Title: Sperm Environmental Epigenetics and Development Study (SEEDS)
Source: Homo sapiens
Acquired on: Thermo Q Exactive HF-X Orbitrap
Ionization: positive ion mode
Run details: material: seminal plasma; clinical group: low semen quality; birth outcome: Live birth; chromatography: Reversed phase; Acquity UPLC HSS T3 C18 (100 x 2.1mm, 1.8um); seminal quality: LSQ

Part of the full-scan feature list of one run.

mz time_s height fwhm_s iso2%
107.086 555 1.6e6 6 -
119.086 555 1.6e6 9 -
117.070 555 1.5e6 6 -
94.041 555 1.0e6 6 -
187.133 557 2.3e7 7 -
109.101 557 2.0e7 7 -
243.090 557 6.4e6 7 -
155.107 557 5.4e6 7 -
259.063 557 4.4e6 7 -
217.047 557 3.8e6 6 -
405.188 557 3.3e6 6 -
213.110 557 3.2e6 7 -
173.117 557 3.2e6 7 -
163.039 557 2.5e6 7 -
172.133 557 2.3e6 6 -
127.112 557 2.1e6 7 -
290.081 557 1.8e6 7 -
258.055 557 1.7e6 7 -
137.096 557 1.7e6 9 -
261.063 557 1.4e6 7 -
209.115 557 1.4e6 9 -
217.081 557 1.3e6 7 -
281.086 557 1.1e6 6 -
190.144 557 1.1e6 7 -
211.064 557 9.4e5 6 -
249.107 557 9.2e5 6 -
389.193 558 4.4e6 18 -
140.068 558 3.5e6 111 -
331.190 558 1.9e6 12 -
237.110 558 1.9e6 7 -
313.180 558 1.2e6 6 -
393.225 560 9.2e6 6 -
353.232 560 4.0e6 6 -
299.200 560 2.4e6 6 -
335.221 560 2.0e6 6 -
163.075 560 1.8e6 8 -
185.057 560 1.6e6 4 -
235.130 560 1.4e6 13 -
785.169 561 2.7e7 6 -
166.985 561 2.1e7 38 -
351.216 561 2.0e7 6 -
784.918 561 1.7e7 5 -
347.183 561 7.5e6 6 -
297.185 561 6.9e6 8 -
307.190 561 5.0e6 6 -
289.180 561 2.6e6 6 -
279.174 561 1.3e6 5 -
273.185 561 1.1e6 12 -
671.111 563 8.2e6 5 -
671.361 563 7.0e6 6 -
229.141 563 6.4e6 5 -
670.860 563 5.2e6 5 -
825.935 563 3.1e6 6 -
660.949 563 1.6e6 6 -
825.684 563 1.4e6 6 -
163.977 564 2.5e7 12 -
649.530 567 3.1e6 9 -
649.329 567 2.7e6 10 -
811.410 567 2.6e6 10 -
811.159 567 1.6e6 10 -
649.731 569 3.0e6 12 -
649.932 569 2.5e6 9 -
649.129 569 1.9e6 10 -
164.980 569 1.3e6 262 -
811.661 571 3.9e6 12 -
650.133 571 1.4e6 10 -
407.174 572 2.8e7 6 -
279.174 572 1.9e7 7 -
261.185 572 1.4e7 7 -
287.200 572 1.3e7 9 -
189.091 572 1.2e7 7 -
231.138 572 1.2e7 7 -
273.185 572 1.2e7 4 -
423.146 572 1.2e7 7 46
271.169 572 1.1e7 4 -
289.180 572 9.9e6 7 -
269.190 572 9.9e6 9 -
91.054 572 9.0e6 6 -
255.174 572 8.0e6 9 -
263.200 572 7.5e6 7 -
243.174 572 7.0e6 9 -
131.086 572 6.9e6 7 -
95.086 572 6.4e6 6 -
404.128 572 5.8e6 7 -
105.070 572 5.8e6 6 -
413.191 572 5.6e6 7 -
145.101 572 5.4e6 9 -
97.800 572 5.3e6 9 -
149.096 572 5.2e6 7 -
129.070 572 5.1e6 9 -
171.117 572 4.8e6 9 -
405.136 572 4.7e6 7 -
201.127 572 4.6e6 4 -
187.112 572 4.5e6 4 -
173.096 572 4.4e6 4 -
161.096 572 4.4e6 6 -
143.086 572 4.2e6 4 -
217.122 572 4.1e6 4 -
407.182 572 4.1e6 9 -
117.070 572 3.9e6 9 -
119.086 572 3.8e6 6 -
185.133 572 3.7e6 4 -
169.101 572 3.4e6 9 -
159.117 572 3.3e6 7 -
167.107 572 3.1e6 6 -
331.190 572 3.1e6 6 -
219.138 572 3.1e6 4 -
115.054 572 3.0e6 4 -
94.041 572 3.0e6 7 -
157.101 572 3.0e6 4 -
205.122 572 3.0e6 4 -
128.062 572 3.0e6 9 -
245.190 572 2.9e6 4 -
175.112 572 2.9e6 4 -
307.190 572 2.9e6 6 -
147.080 572 2.8e6 4 -
191.106 572 2.8e6 6 -
107.049 572 2.7e6 6 -
121.101 572 2.7e6 6 -
141.070 572 2.6e6 10 -
133.101 572 2.3e6 9 -
183.117 572 2.3e6 4 -
93.070 572 2.3e6 6 -
349.201 572 2.3e6 10 -
147.117 572 2.2e6 4 -
189.127 572 2.2e6 4 -
207.138 572 2.1e6 4 -
123.080 572 2.1e6 6 -
121.065 572 2.1e6 6 -
145.065 572 2.1e6 7 -
395.181 572 2.0e6 7 -
133.065 572 2.0e6 4 -
109.065 572 2.0e6 6 -
233.154 572 1.9e6 4 -
107.086 572 1.6e6 7 -
221.117 572 1.5e6 9 -
181.122 572 1.5e6 4 -
235.133 572 1.2e6 6 -
135.117 572 1.1e6 9 -
179.106 572 1.1e6 9 -
151.075 572 1.0e6 6 -
373.199 572 9.8e5 5 -
390.197 573 1.1e6 9 -
317.211 576 2.4e7 6 -
353.232 576 2.3e7 6 -
335.221 576 2.0e7 6 -
299.200 576 1.2e7 8 -
410.193 576 1.8e6 8 -
165.089 576 1.2e6 7 -
371.183 577 1.3e6 10 -
163.977 579 2.6e7 8 -
166.985 579 2.4e7 18 -
118.123 579 2.3e7 77 -
196.003 579 2.2e7 18 -
173.029 579 2.2e7 40 -
118.979 579 2.0e7 18 -
151.005 579 1.8e7 18 -
132.958 579 1.5e7 5 -
134.118 579 1.2e7 223 -
99.080 579 1.2e7 210 -
136.990 579 5.9e6 156 -
134.997 581 8.9e6 24 -
191.104 581 2.0e6 6 -
83.022 581 1.5e6 11 -
237.110 582 1.2e6 9 -
281.190 587 2.9e7 4 -
409.190 587 2.8e7 6 -
255.174 587 1.3e7 4 -
415.207 587 1.0e7 6 -
425.162 587 9.2e6 6 -
263.200 587 8.9e6 6 -
351.216 587 8.8e6 6 -
291.195 587 7.6e6 9 -
333.206 587 7.2e6 6 -
315.195 587 7.1e6 6 -
219.138 587 6.6e6 6 -
81.070 587 6.1e6 6 -
91.054 587 6.0e6 6 -
131.086 587 5.7e6 6 -
145.101 587 5.1e6 6 -
95.086 587 4.9e6 6 -
129.070 587 4.8e6 9 -
203.107 587 4.4e6 7 -
105.070 587 4.2e6 6 -
297.185 587 3.6e6 6 -
261.185 587 3.6e6 6 -
117.070 587 3.3e6 6 -
427.162 587 3.3e6 9 -
143.086 587 3.2e6 7 -
119.086 587 2.7e6 6 -
159.117 587 2.4e6 9 -
175.112 587 2.0e6 6 -
271.169 587 1.9e6 6 -
161.096 587 1.9e6 6 -
181.122 587 1.9e6 4 -
133.101 587 1.8e6 10 -
107.086 587 1.7e6 6 -
193.122 587 1.6e6 4 -
235.132 587 1.6e6 7 -
121.101 587 1.6e6 6 -
93.070 587 1.5e6 6 -
94.041 587 1.5e6 7 -
109.065 587 1.2e6 6 -
221.117 587 1.2e6 10 -
135.117 587 1.1e6 6 -
167.107 587 9.2e5 7 -
118.123 588 2.3e7 7 -
118.979 588 1.8e7 7 -
391.209 588 1.8e7 7 -
134.118 588 1.1e7 9 -
209.115 588 2.0e6 9 -
407.174 588 1.5e6 10 -
893.394 589 1.2e6 5 -
223.094 589 9.5e5 9 -
163.977 591 2.6e7 13 -
166.985 591 2.4e7 13 -
196.003 591 2.3e7 22 -
134.997 591 8.4e6 13 -
118.979 594 1.8e7 13 -
464.301 596 1.5e6 12 -
409.190 597 2.8e7 6 -
289.216 597 2.5e7 7 -
275.200 597 2.0e7 8 -
263.200 597 1.7e7 6 -
273.185 597 1.5e7 6 -
291.195 597 1.0e7 6 -
425.162 597 9.9e6 6 -
281.190 597 9.1e6 9 -
91.054 597 7.9e6 8 -
779.426 597 6.9e6 7 -
427.162 597 6.2e6 7 -
406.144 597 5.8e6 7 -
201.127 597 5.5e6 4 -
145.101 597 5.1e6 8 -
415.207 597 4.8e6 9 -
265.216 597 4.7e6 5 -
257.190 597 4.6e6 5 -
105.070 597 4.5e6 8 -
219.138 597 4.5e6 8 -
175.112 597 4.4e6 7 -
131.086 597 4.4e6 10 -
147.117 597 4.3e6 4 -
259.169 597 4.2e6 7 -
121.101 597 3.8e6 6 -
159.117 597 3.8e6 10 -
407.152 597 3.8e6 9 -
233.154 597 3.1e6 4 -
95.086 597 3.1e6 8 -
171.117 597 3.1e6 7 -
143.086 597 2.9e6 7 -
205.122 597 2.9e6 4 -
107.049 597 2.8e6 6 -
129.070 597 2.8e6 10 -
189.127 597 2.7e6 8 -
117.070 597 2.7e6 10 -
93.070 597 2.7e6 8 -
119.086 597 2.6e6 8 -
163.112 597 2.5e6 7 -
107.086 597 2.3e6 8 -
235.133 597 2.3e6 4 -
183.117 597 2.2e6 4 -
157.101 597 2.1e6 5 -
94.041 597 2.0e6 8 -
133.101 597 2.0e6 10 -
187.112 597 1.9e6 4 -
109.065 597 1.9e6 8 -
115.054 597 1.8e6 5 -
121.065 597 1.8e6 7 -
128.062 597 1.7e6 10 -
191.106 597 1.7e6 8 -
123.081 597 1.6e6 15 -
302.232 597 1.4e6 6 -
161.096 597 1.4e6 6 -
135.117 597 1.4e6 8 -
155.086 597 1.4e6 4 -
141.070 597 1.3e6 5 -
247.206 597 1.2e6 4 -
147.081 597 1.2e6 4 -
85.065 597 1.1e6 7 -
177.127 597 1.1e6 7 -
239.179 597 1.0e6 5 -
169.101 597 9.4e5 5 -
254.173 599 5.1e6 5 -
200.164 599 4.4e6 5 -
222.146 599 3.0e6 5 -
221.154 599 2.1e6 11 -
373.198 599 1.7e6 10 -
906.220 599 1.5e6 5 -
385.219 599 1.3e6 4 -
193.122 599 1.2e6 7 -
273.221 600 2.2e6 7 -
293.211 600 2.1e6 7 -
429.177 600 2.0e6 7 -
173.133 600 1.7e6 7 -
906.471 600 1.5e6 5 -
203.143 600 1.3e6 8 -
245.154 600 1.2e6 11 -
195.138 600 1.1e6 5 -
163.977 601 2.5e7 8 -
411.205 601 1.3e7 4 -
261.185 601 7.5e6 4 -
490.291 601 6.5e6 5 -
185.133 601 2.6e6 7 -
155.107 601 1.5e6 13 -
115.075 601 1.1e6 8 -
187.148 601 1.1e6 10 -
247.169 604 2.7e7 5 -
263.164 604 1.9e6 6 -
203.052 604 1.7e6 6 -
173.029 606 2.0e7 43 -
117.091 606 5.4e6 40 -
207.135 606 2.6e6 6 -
415.209 606 2.2e6 8 -
165.091 606 1.7e6 5 -
387.178 607 2.7e7 5 -
393.225 607 2.5e7 9 -
371.183 607 2.0e7 11 -
118.979 607 1.9e7 5 -
347.185 607 1.6e7 5 -
331.190 607 1.3e7 6 -
353.232 607 1.1e7 11 -
317.211 607 9.6e6 9 -
299.200 607 7.0e6 9 -
335.221 607 5.5e6 11 -
365.196 607 3.8e6 5 -
273.185 607 3.3e6 8 -
409.190 607 2.8e6 11 -
281.190 607 1.2e6 5 -
241.029 607 1.1e6 5 -
425.162 607 1.1e6 9 -
237.110 609 1.0e6 8 -
213.110 612 1.4e6 14 -
83.022 612 1.3e6 21 -
313.180 613 2.3e6 9 -
207.136 615 3.4e6 6 -
843.687 616 1.1e6 5 -
843.436 616 9.6e5 6 -
163.977 618 2.7e7 43 -
118.979 618 2.1e7 41 -
132.958 618 1.4e7 38 -
375.214 618 1.4e7 6 -
99.080 618 1.3e7 42 -
134.997 618 8.3e6 23 -
91.039 618 7.0e6 634 -
191.107 618 5.1e6 5 -
225.110 618 3.1e6 6 -
168.008 618 1.7e6 362 -
163.075 618 9.4e5 12 -
151.005 619 1.9e7 43 -
205.122 619 2.5e6 6 -
395.240 621 1.6e7 6 -
355.248 621 8.0e6 6 -
337.237 621 6.0e6 6 -
275.201 621 1.4e6 10 -
179.104 621 1.3e6 12 -
405.225 622 8.2e6 6 -
349.201 622 7.5e6 4 -
389.193 622 5.2e6 4 -
313.180 622 1.6e6 7 -
723.408 624 2.7e7 6 -
279.174 624 1.3e7 6 -
405.136 624 8.6e6 6 65
418.144 624 8.2e6 6 -
387.125 624 8.0e6 6 14
83.300 624 7.9e6 6 -
231.138 624 7.5e6 6 -
395.181 624 7.3e6 6 -
93.298 624 7.0e6 6 -
255.138 624 5.5e6 6 -
83.301 624 5.3e6 6 -
217.122 624 5.2e6 6 -
78.797 624 4.7e6 6 -
93.299 624 4.6e6 6 -
201.127 624 4.1e6 6 -
185.096 624 3.7e6 6 -
129.070 624 3.4e6 6 -
203.107 624 3.3e6 6 -
269.190 624 3.2e6 6 -
386.117 624 3.2e6 6 -
173.096 624 3.1e6 6 -
171.080 624 3.0e6 6 -
91.054 624 3.0e6 6 -
219.138 624 2.7e6 6 -
199.112 624 2.5e6 6 -
145.065 624 2.4e6 6 -
143.086 624 2.4e6 6 -
435.169 624 2.3e6 6 -
128.062 624 2.3e6 6 -
105.070 624 2.2e6 6 -
287.200 624 2.1e6 4 -
409.132 624 2.0e6 6 -
171.117 624 2.0e6 4 -
187.112 624 1.9e6 9 -
155.086 624 1.9e6 6 -
133.065 624 1.9e6 6 -
117.070 624 1.9e6 6 -
131.086 624 1.9e6 6 -
115.054 624 1.9e6 6 -
421.190 624 1.7e6 9 -
404.139 624 1.7e6 6 -
